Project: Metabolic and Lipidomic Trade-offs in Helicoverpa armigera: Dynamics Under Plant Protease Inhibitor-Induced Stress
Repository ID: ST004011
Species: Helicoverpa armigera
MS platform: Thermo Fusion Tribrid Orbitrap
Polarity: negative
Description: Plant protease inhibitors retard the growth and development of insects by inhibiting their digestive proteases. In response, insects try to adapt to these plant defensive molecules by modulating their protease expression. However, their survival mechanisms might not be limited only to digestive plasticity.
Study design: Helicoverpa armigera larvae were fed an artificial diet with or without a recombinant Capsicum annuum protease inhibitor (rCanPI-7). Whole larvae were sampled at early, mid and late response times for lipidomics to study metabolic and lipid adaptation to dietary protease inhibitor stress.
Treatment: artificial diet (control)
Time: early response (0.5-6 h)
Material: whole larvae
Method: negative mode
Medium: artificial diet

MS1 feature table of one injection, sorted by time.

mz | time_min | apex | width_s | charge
530.8665 | 3.17 | 1.2e4 | 26 | -
789.5725 | 3.17 | 1.2e4 | 9 | -
853.1868 | 3.17 | 1.2e4 | 7 | -
859.2032 | 3.17 | 1.2e4 | 7 | -
860.5773 | 3.17 | 1.1e4 | 11 | -
625.4695 | 3.17 | 9.2e3 | 50 | -
610.3361 | 3.17 | 8.7e3 | 37 | -
445.2594 | 3.20 | 3.2e4 | 14 | 1
347.1714 | 3.20 | 3.2e4 | 12 | -
383.3067 | 3.20 | 2.4e4 | 15 | -
397.2594 | 3.20 | 2.1e4 | 12 | -
449.2678 | 3.20 | 1.5e4 | 21 | 1
539.3599 | 3.20 | 1.0e4 | 19 | -
389.2279 | 3.20 | 9.4e3 | 7 | -
446.2872 | 3.20 | 9.0e3 | 17 | -
619.3193 | 3.23 | 4.4e4 | 14 | 1
832.2797 | 3.23 | 3.4e4 | 42 | 1
694.2896 | 3.23 | 1.7e4 | 12 | -
1040.6158 | 3.23 | 1.4e4 | 11 | -
495.3188 | 3.23 | 1.2e4 | 18 | -
901.2700 | 3.23 | 9.4e3 | 49 | -
383.3267 | 3.23 | 9.1e3 | 13 | -
754.2934 | 3.23 | 9.0e3 | 35 | -
339.2539 | 3.23 | 8.9e3 | 32 | -
904.6402 | 3.26 | 7.2e4 | 12 | 1
696.3047 | 3.26 | 6.8e4 | 21 | -
624.3053 | 3.26 | 4.8e4 | 41 | 1
764.2922 | 3.26 | 4.3e4 | 41 | -
692.2927 | 3.26 | 3.2e4 | 44 | -
972.6277 | 3.26 | 2.0e4 | 12 | -
786.2831 | 3.26 | 2.0e4 | 41 | -
380.2808 | 3.26 | 1.9e4 | 16 | -
618.3199 | 3.26 | 1.6e4 | 28 | -
686.3065 | 3.26 | 1.1e4 | 32 | -
637.3430 | 3.26 | 1.1e4 | 16 | -
624.4566 | 3.26 | 1.1e4 | 50 | -
1109.6035 | 3.26 | 1.0e4 | 16 | -
1197.6548 | 3.26 | 8.9e3 | 10 | -
1129.6672 | 3.29 | 1.7e4 | 16 | 1
610.3736 | 3.29 | 1.6e4 | 14 | -
711.2693 | 3.29 | 1.1e4 | 21 | -
748.3136 | 3.29 | 1.0e4 | 39 | -
1145.6538 | 3.29 | 1.0e4 | 14 | 1
618.3069 | 3.29 | 9.8e3 | 18 | -
714.2776 | 3.29 | 8.8e3 | 14 | -
1155.6820 | 3.32 | 8.5e4 | 16 | 1
566.3730 | 3.32 | 6.9e4 | 11 | 1
1061.6786 | 3.32 | 6.3e4 | 14 | 1
973.6276 | 3.32 | 6.0e4 | 19 | 1
566.3136 | 3.32 | 4.1e4 | 18 | 1
567.3211 | 3.32 | 4.0e4 | 19 | -
566.3810 | 3.32 | 3.7e4 | 18 | -
557.3214 | 3.32 | 3.5e4 | 35 | -
650.3082 | 3.32 | 3.3e4 | 34 | -
479.3155 | 3.32 | 2.2e4 | 14 | -
997.6281 | 3.32 | 1.7e4 | 16 | 1
712.2772 | 3.32 | 1.4e4 | 16 | -
651.3253 | 3.32 | 9.9e3 | 41 | -
558.3151 | 3.34 | 4.0e4 | 32 | 1
765.2952 | 3.34 | 1.4e4 | 37 | -
862.5930 | 3.37 | 3.1e4 | 14 | 1
718.2958 | 3.37 | 2.7e4 | 37 | -
583.3370 | 3.37 | 2.3e4 | 19 | -
570.3562 | 3.37 | 2.0e4 | 18 | -
454.2843 | 3.37 | 1.9e4 | 18 | -
680.3257 | 3.37 | 1.6e4 | 26 | -
1057.6011 | 3.37 | 1.3e4 | 23 | 1
638.4352 | 3.37 | 1.1e4 | 50 | -
576.2717 | 3.37 | 1.1e4 | 35 | -
931.5807 | 3.37 | 1.0e4 | 16 | -
1048.5693 | 3.37 | 1.0e4 | 25 | -
1197.5877 | 3.37 | 9.8e3 | 18 | -
615.3519 | 3.37 | 8.8e3 | 12 | -
1135.6170 | 3.38 | 5.7e4 | 27 | 1
636.3402 | 3.38 | 5.0e4 | 34 | -
979.5780 | 3.38 | 4.5e4 | 27 | -
590.3214 | 3.38 | 3.1e4 | 14 | 1
651.3111 | 3.38 | 1.1e4 | 16 | -
598.2537 | 3.38 | 9.0e3 | 35 | -
697.3079 | 3.41 | 2.1e4 | 28 | -
478.3265 | 3.41 | 1.7e4 | 14 | -
1041.6154 | 3.41 | 1.6e4 | 18 | -
321.2105 | 3.41 | 1.4e4 | 23 | -
562.3674 | 3.41 | 1.4e4 | 19 | -
570.3709 | 3.41 | 1.2e4 | 19 | -
780.2645 | 3.41 | 1.2e4 | 25 | -
475.2035 | 3.41 | 1.1e4 | 25 | -
442.2965 | 3.41 | 1.0e4 | 19 | -
481.4158 | 3.41 | 1.0e4 | 15 | -
478.3306 | 3.44 | 1.4e4 | 21 | -
438.2857 | 3.44 | 1.3e4 | 20 | -
677.2425 | 3.44 | 1.2e4 | 35 | -
834.2053 | 3.44 | 1.0e4 | 37 | -
578.2183 | 3.44 | 9.0e3 | 30 | -
336.2545 | 3.46 | 5.3e4 | 13 | 1
980.5816 | 3.46 | 2.3e4 | 27 | 1
548.2875 | 3.46 | 2.1e4 | 37 | -
660.2617 | 3.46 | 9.3e3 | 43 | -
592.2749 | 3.46 | 9.2e3 | 28 | -
848.2524 | 3.46 | 9.1e3 | 25 | -
782.2219 | 3.46 | 8.5e3 | 37 | -
281.2484 | 3.49 | 5.7e4 | 25 | 1
608.2522 | 3.49 | 4.2e4 | 35 | -
536.2526 | 3.49 | 3.8e4 | 41 | -
744.2272 | 3.49 | 2.7e4 | 37 | 1
637.4320 | 3.49 | 2.6e4 | 57 | -
562.2564 | 3.49 | 2.0e4 | 37 | -
563.2727 | 3.49 | 1.3e4 | 32 | -
819.2350 | 3.49 | 1.2e4 | 39 | -
692.2131 | 3.49 | 8.6e3 | 14 | -
325.2748 | 3.52 | 8.1e4 | 14 | 1
480.3081 | 3.52 | 6.8e4 | 12 | 1
604.2400 | 3.52 | 2.4e4 | 41 | 1
409.2865 | 3.52 | 8.6e3 | 12 | -
424.3429 | 3.52 | 8.5e3 | 18 | -
888.6092 | 3.55 | 5.4e4 | 16 | 1
676.2395 | 3.55 | 3.5e4 | 34 | -
467.2654 | 3.55 | 2.3e4 | 18 | 1
998.6435 | 3.55 | 2.0e4 | 18 | -
749.2446 | 3.55 | 2.0e4 | 25 | -
978.5783 | 3.55 | 1.7e4 | 18 | -
521.3344 | 3.55 | 1.6e4 | 12 | -
675.2404 | 3.55 | 1.5e4 | 14 | -
539.2653 | 3.55 | 1.5e4 | 20 | -
554.2306 | 3.55 | 1.5e4 | 12 | 1
488.3596 | 3.55 | 1.4e4 | 14 | -
698.2307 | 3.55 | 1.4e4 | 36 | -
494.2848 | 3.55 | 1.4e4 | 16 | -
538.3362 | 3.55 | 1.3e4 | 14 | -
1134.6184 | 3.55 | 1.3e4 | 16 | -
493.2689 | 3.55 | 1.2e4 | 18 | -
1115.5536 | 3.55 | 1.1e4 | 32 | -
603.2412 | 3.55 | 1.1e4 | 23 | -
1046.5667 | 3.55 | 1.1e4 | 18 | -
561.2569 | 3.55 | 9.8e3 | 20 | -
333.2203 | 3.55 | 9.2e3 | 20 | -
613.2696 | 3.58 | 6.3e4 | 20 | -
930.6559 | 3.58 | 4.8e4 | 16 | 1
681.2575 | 3.58 | 4.0e4 | 21 | -
445.2837 | 3.58 | 3.0e4 | 14 | 1
910.5911 | 3.58 | 2.6e4 | 16 | 1
819.6220 | 3.58 | 2.0e4 | 11 | 1
607.2531 | 3.58 | 1.9e4 | 18 | -
1066.6307 | 3.58 | 1.6e4 | 18 | -
472.3035 | 3.58 | 1.4e4 | 12 | -
872.5299 | 3.58 | 1.3e4 | 72 | 1
817.2325 | 3.58 | 1.2e4 | 21 | -
327.2541 | 3.58 | 1.2e4 | 31 | -
535.2535 | 3.58 | 1.1e4 | 25 | -
743.2280 | 3.58 | 1.1e4 | 23 | -
841.6042 | 3.58 | 1.0e4 | 11 | -
1183.5401 | 3.58 | 8.8e3 | 28 | -
566.3732 | 3.61 | 3.5e4 | 9 | -
1047.5655 | 3.61 | 2.1e4 | 28 | -
477.2842 | 3.61 | 1.3e4 | 7 | -
684.2613 | 3.61 | 9.7e3 | 37 | -
342.2649 | 3.64 | 3.0e4 | 16 | 1
473.2829 | 3.64 | 2.9e4 | 21 | 1
409.3201 | 3.64 | 1.7e4 | 16 | 1
630.2431 | 3.64 | 1.7e4 | 37 | -
478.3184 | 3.67 | 4.5e4 | 11 | -
459.2961 | 3.67 | 1.6e4 | 18 | 1
538.2497 | 3.67 | 1.3e4 | 34 | 1
962.5767 | 3.67 | 1.1e4 | 14 | 1
609.2554 | 3.67 | 1.0e4 | 37 | -
405.2033 | 3.67 | 8.8e3 | 26 | -
615.2722 | 3.70 | 5.6e4 | 35 | 1
818.2316 | 3.70 | 3.2e4 | 42 | -
900.2671 | 3.70 | 2.1e4 | 48 | -
537.3290 | 3.70 | 1.6e4 | 16 | -
669.4009 | 3.70 | 1.4e4 | 12 | 1
766.2179 | 3.70 | 1.2e4 | 34 | -
854.2706 | 3.70 | 1.1e4 | 48 | -
750.2439 | 3.73 | 6.0e4 | 37 | 1
838.2962 | 3.73 | 5.9e4 | 38 | 1
906.2837 | 3.73 | 3.5e4 | 40 | 1
672.2276 | 3.73 | 2.0e4 | 37 | 1
760.2806 | 3.73 | 1.9e4 | 48 | -
504.3093 | 3.73 | 1.9e4 | 16 | 1
812.2147 | 3.73 | 1.9e4 | 43 | -
740.2152 | 3.73 | 1.6e4 | 37 | -
968.2543 | 3.73 | 1.4e4 | 28 | 1
725.4850 | 3.73 | 1.3e4 | 60 | -
660.3497 | 3.73 | 1.2e4 | 12 | -
762.2771 | 3.73 | 8.5e3 | 39 | -
374.2909 | 3.76 | 3.2e4 | 12 | 1
974.2707 | 3.76 | 2.0e4 | 40 | 1
364.2622 | 3.76 | 2.0e4 | 16 | -
828.2676 | 3.76 | 1.7e4 | 41 | 1
880.2020 | 3.76 | 1.3e4 | 37 | -
896.2547 | 3.76 | 1.1e4 | 33 | 1
625.3353 | 3.76 | 9.7e3 | 33 | -
1042.2581 | 3.76 | 9.1e3 | 54 | -
717.4219 | 3.79 | 3.3e4 | 16 | 1
683.2597 | 3.79 | 3.2e4 | 37 | -
948.1889 | 3.79 | 1.2e4 | 47 | -
1022.1930 | 3.79 | 8.7e3 | 33 | -
358.2516 | 3.82 | 8.0e4 | 14 | 1
368.2802 | 3.82 | 7.8e4 | 25 | 1
395.2436 | 3.82 | 6.6e4 | 16 | 1
